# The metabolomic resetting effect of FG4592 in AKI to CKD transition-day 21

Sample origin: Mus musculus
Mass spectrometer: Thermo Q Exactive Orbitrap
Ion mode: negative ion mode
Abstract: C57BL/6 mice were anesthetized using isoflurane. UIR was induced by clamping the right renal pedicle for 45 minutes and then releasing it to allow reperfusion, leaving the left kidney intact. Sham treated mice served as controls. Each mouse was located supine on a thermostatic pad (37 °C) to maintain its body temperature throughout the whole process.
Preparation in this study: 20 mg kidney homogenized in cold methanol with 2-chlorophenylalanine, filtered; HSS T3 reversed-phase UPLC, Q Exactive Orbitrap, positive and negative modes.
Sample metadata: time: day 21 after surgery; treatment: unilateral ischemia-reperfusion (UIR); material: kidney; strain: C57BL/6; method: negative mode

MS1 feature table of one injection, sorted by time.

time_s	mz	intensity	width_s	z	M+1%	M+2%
190	137.023	2.6e5	13	1	11	-
190	262.130	4.7e4	17	-	-	-
190	116.034	2.1e5	2	-	-	-
190	227.067	8.9e4	25	-	-	-
190	102.018	8.6e4	96	-	-	-
190	273.073	7.4e4	18	-	-	-
190	290.064	3.5e4	17	-	-	-
190	194.897	2.5e4	3	-	-	-
191	87.007	4.2e5	2	-	-	-
191	118.050	2.1e5	3	-	-	-
191	151.025	4.4e5	10	-	-	-
192	124.039	2.8e5	2	-	-	-
192	116.034	1.9e5	3	1	7	-
192	256.920	3.3e4	26	-	-	-
192	87.007	3.8e5	3	-	-	-
193	351.036	3.1e4	18	-	-	-
193	150.041	2.6e4	5	-	-	-
193	131.034	2.1e5	3	-	-	-
193	117.927	1.4e5	8	-	-	-
194	330.070	8.2e4	21	-	-	-
194	265.042	4.3e4	13	-	-	-
195	87.007	4.0e5	1	-	-	-
195	124.039	2.9e5	4	-	-	-
195	131.034	2.3e5	3	-	-	-
195	118.050	2.2e5	3	-	-	-
195	116.034	2.0e5	2	-	-	-
195	263.044	1.2e5	16	-	-	-
195	134.046	3.3e5	21	-	-	-
195	303.051	1.1e5	18	-	-	-
195	90.026	1.0e5	50	-	-	-
195	366.999	4.3e4	20	-	-	-
196	268.077	2.3e5	21	1	12	-
196	84.950	2.9e4	45	-	-	-
196	194.896	2.6e4	12	-	-	-
196	118.050	2.0e5	3	-	-	-
196	381.055	2.6e4	14	-	-	-
197	136.890	2.6e5	20	-	-	-
197	335.062	6.2e4	19	-	-	-
197	205.035	2.4e4	9	-	-	-
197	397.032	2.5e4	14	-	-	-
198	116.034	2.0e5	9	-	-	-
198	104.034	1.8e5	5	-	-	-
198	129.018	1.6e5	4	-	-	-
198	87.007	4.0e5	5	-	-	-
198	305.048	5.3e4	11	-	-	-
198	96.968	1.2e5	18	-	-	-
199	118.050	2.0e5	7	-	-	-
199	168.029	2.6e4	8	-	-	-
200	337.045	2.4e4	5	-	-	-
200	147.029	1.5e5	5	-	-	-
200	357.090	6.8e4	41	-	-	-
200	342.120	6.0e4	7	-	-	-
200	130.050	2.2e5	68	-	-	-
201	137.023	2.4e5	6	-	-	-
201	176.038	1.2e5	8	-	-	-
201	167.045	2.7e4	17	-	-	-
202	124.039	2.9e5	8	-	-	-
202	144.065	1.8e5	5	-	-	-
202	131.034	2.2e5	7	-	-	-
203	87.007	4.1e5	7	-	-	-
203	194.896	2.6e4	10	-	-	-
205	147.029	1.3e5	5	-	-	-
205	194.896	2.7e4	6	-	-	-
205	151.025	3.2e5	12	-	-	-
206	194.915	3.0e4	68	-	-	-
207	203.997	4.0e4	9	-	-	-
207	124.039	2.8e5	7	-	-	-
207	116.034	1.9e5	3	-	-	-
207	87.007	3.8e5	5	-	-	-
208	279.996	3.0e4	21	-	-	-
209	119.035	4.4e4	10	-	-	-
209	122.023	4.5e5	14	-	-	-
209	190.054	5.4e4	21	-	-	-
210	116.034	2.0e5	2	1	8	-
211	327.024	2.2e5	5	1	9	27
211	360.999	1.9e5	5	1	14	-
211	342.988	1.3e5	5	1	13	-
211	173.986	3.2e4	13	-	-	-
211	289.068	4.2e5	5	1	11	1
211	137.023	2.3e5	5	-	-	-
211	131.034	2.2e5	3	-	-	-
211	117.927	1.6e5	25	-	-	-
211	114.933	7.2e4	123	-	-	-
211	409.111	4.7e4	5	-	-	-
211	180.015	2.9e4	5	-	-	-
212	158.977	3.6e5	29	-	-	-
212	118.050	2.1e5	4	-	-	-
212	200.056	4.2e4	5	-	-	-
213	116.034	1.9e5	2	-	-	-
214	181.061	2.4e4	31	-	-	-
214	87.007	4.1e5	6	-	-	-
214	137.023	2.3e5	3	-	-	-
214	118.050	2.1e5	4	-	-	-
214	150.041	2.5e4	4	-	-	-
215	152.001	4.3e4	17	-	-	-
215	131.034	2.0e5	4	-	-	-
215	147.029	1.4e5	15	-	-	-
216	116.034	1.9e5	1	-	-	-
216	274.881	6.3e4	102	-	-	-
216	151.025	2.9e5	4	-	-	-
216	174.022	3.0e4	31	-	-	-
216	150.041	2.5e4	5	-	-	-
217	259.130	2.6e4	8	-	-	-
217	288.910	3.1e4	35	-	-	-
217	87.007	3.9e5	3	-	-	-
217	129.018	1.5e5	5	-	-	-
217	194.896	2.6e4	11	-	-	-
218	116.034	2.0e5	4	-	-	-
218	96.968	1.1e5	90	-	-	-
218	240.871	2.5e4	12	-	-	-
218	174.076	2.4e4	12	-	-	-
218	282.085	2.7e5	21	1	11	-
218	131.034	2.1e5	6	-	-	-
218	143.914	1.1e5	68	-	-	-
218	125.023	7.5e4	91	-	-	-
218	194.045	4.5e4	9	-	-	-
218	270.889	3.8e4	63	-	-	-
219	87.007	3.7e5	1	-	-	-
219	204.981	2.5e4	8	-	-	-
219	208.061	2.5e4	9	-	-	-
219	144.065	1.8e5	26	-	-	-
220	210.044	2.9e4	6	-	-	-
220	142.050	2.7e5	31	-	-	-
220	137.023	2.4e5	2	-	-	-
220	112.984	4.5e5	60	-	-	-
220	124.039	2.9e5	10	-	-	-
220	117.018	2.3e5	22	-	-	-
220	136.890	2.1e5	17	-	-	-
220	350.861	1.1e5	69	-	-	-
221	137.023	2.3e5	6	-	-	-
221	194.896	2.9e4	12	-	-	-
221	216.853	2.4e4	64	-	-	-
222	151.025	2.9e5	4	-	-	-
222	118.050	1.9e5	2	-	-	-
222	147.029	1.3e5	3	-	-	-
224	104.034	1.8e5	25	-	-	-
225	87.007	3.9e5	2	-	-	-
225	273.884	1.5e5	76	-	-	-
225	232.925	3.5e4	40	-	-	-
225	351.860	3.1e4	38	-	-	-
225	188.092	2.6e4	10	-	-	-
226	151.025	3.0e5	8	-	-	-
226	116.034	2.0e5	6	-	-	-
226	87.007	3.9e5	8	-	-	-
226	158.977	3.5e5	13	-	-	-
226	131.034	2.1e5	6	-	-	-
226	118.050	1.8e5	4	-	-	-
226	147.029	1.4e5	4	1	9	-
226	117.927	1.2e5	3	-	-	-
226	143.914	1.1e5	6	-	-	-
226	126.030	9.9e4	11	-	-	-
228	292.141	9.3e4	7	1	14	-
228	225.017	3.9e4	8	-	-	-
229	118.050	1.8e5	2	-	-	-
229	293.067	2.5e4	5	-	-	-
230	131.034	1.9e5	2	-	-	-
230	360.072	3.1e4	29	-	-	-
231	124.039	2.6e5	4	-	-	-
231	262.130	2.5e4	7	-	-	-
231	116.034	1.9e5	5	-	-	-
231	118.050	1.8e5	5	-	-	-
231	194.896	2.9e4	12	-	-	-
232	131.034	1.9e5	3	-	-	-
233	151.025	2.6e5	1	-	-	-
233	143.914	1.3e5	6	-	-	-
233	126.030	1.0e5	5	-	-	-
233	194.898	2.5e4	5	-	-	-
233	87.007	3.9e5	5	-	-	-
233	129.018	1.4e5	13	-	-	-
233	147.029	1.3e5	6	-	-	-
235	118.050	1.7e5	3	-	-	-
235	232.119	2.7e4	9	-	-	-
235	151.025	2.6e5	2	-	-	-
236	130.050	1.8e5	3	-	-	-
237	87.007	3.9e5	4	-	-	-
237	158.977	3.3e5	19	1	4	-
237	151.025	2.7e5	1	-	-	-
237	116.034	1.9e5	2	-	-	-
237	147.029	1.2e5	6	-	-	-
237	117.927	1.2e5	8	-	-	-
237	137.023	2.3e5	3	-	-	-
237	129.018	1.4e5	4	-	-	-
238	134.894	5.8e5	2	-	-	-
238	116.034	1.8e5	2	-	-	-
238	126.030	1.0e5	28	-	-	-
238	194.896	2.4e4	5	-	-	-
239	118.050	1.7e5	1	-	-	-
240	116.034	1.8e5	1	-	-	-
240	134.046	4.3e5	25	-	-	-
240	131.034	2.2e5	4	-	-	-
240	104.042	8.8e4	11	-	-	-
241	124.039	2.8e5	17	-	-	-
241	151.025	2.7e5	7	-	-	-
241	137.023	2.2e5	2	-	-	-
241	194.896	2.4e4	7	-	-	-
244	146.960	1.1e5	89	-	-	-
244	134.046	3.9e5	12	-	-	-
244	131.034	2.1e5	13	-	-	-
244	116.034	1.9e5	4	-	-	-
244	313.932	5.1e4	86	-	-	-
